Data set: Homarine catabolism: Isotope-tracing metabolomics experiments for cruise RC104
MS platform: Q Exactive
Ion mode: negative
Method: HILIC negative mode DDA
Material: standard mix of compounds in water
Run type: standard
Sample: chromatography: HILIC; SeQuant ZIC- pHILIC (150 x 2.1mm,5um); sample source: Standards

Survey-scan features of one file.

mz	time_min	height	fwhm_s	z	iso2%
145.970	6.51	1.7e4	33	-	-
137.023	6.51	1.1e4	11	-	-
319.140	6.55	2.8e4	40	-	-
355.187	6.55	2.1e4	30	-	-
157.011	6.55	1.9e4	19	-	-
61.026	6.55	1.8e4	26	-	-
156.995	6.55	1.3e4	11	-	-
201.014	6.55	1.1e4	9	-	-
248.973	6.57	1.4e4	20	-	-
87.019	6.57	1.0e4	6	-	-
211.280	6.59	5.2e4	44	-	-
305.124	6.59	1.2e4	15	-	-
117.055	6.61	6.7e4	30	-	-
143.070	6.61	3.7e4	23	-	-
87.007	6.61	1.3e4	15	-	-
61.008	6.61	1.3e4	5	-	-
216.076	6.61	1.1e4	19	-	-
170.081	6.61	1.1e4	5	-	-
238.127	6.63	1.9e4	74	-	-
91.980	6.65	1.0e4	15	-	-
140.045	6.67	1.6e4	14	-	-
61.036	6.69	4.1e4	32	-	-
211.912	6.69	2.4e4	21	-	-
98.035	6.69	1.7e4	15	-	-
84.027	6.69	1.6e4	27	-	-
138.940	6.69	1.6e4	23	-	-
127.050	6.69	1.6e4	8	-	-
164.082	6.71	2.1e4	14	-	-
184.062	6.71	1.5e4	14	-	-
61.003	6.71	1.5e4	11	-	-
191.093	6.71	1.2e4	9	-	-
135.067	6.74	3.5e4	11	-	-
133.040	6.74	3.2e4	10	-	-
135.055	6.74	3.0e4	5	-	-
172.062	6.74	3.0e4	13	-	-
202.073	6.74	2.4e4	11	-	-
121.003	6.74	2.1e4	32	-	-
183.067	6.74	1.8e4	7	-	-
166.061	6.74	1.6e4	32	-	-
200.093	6.74	1.4e4	16	-	-
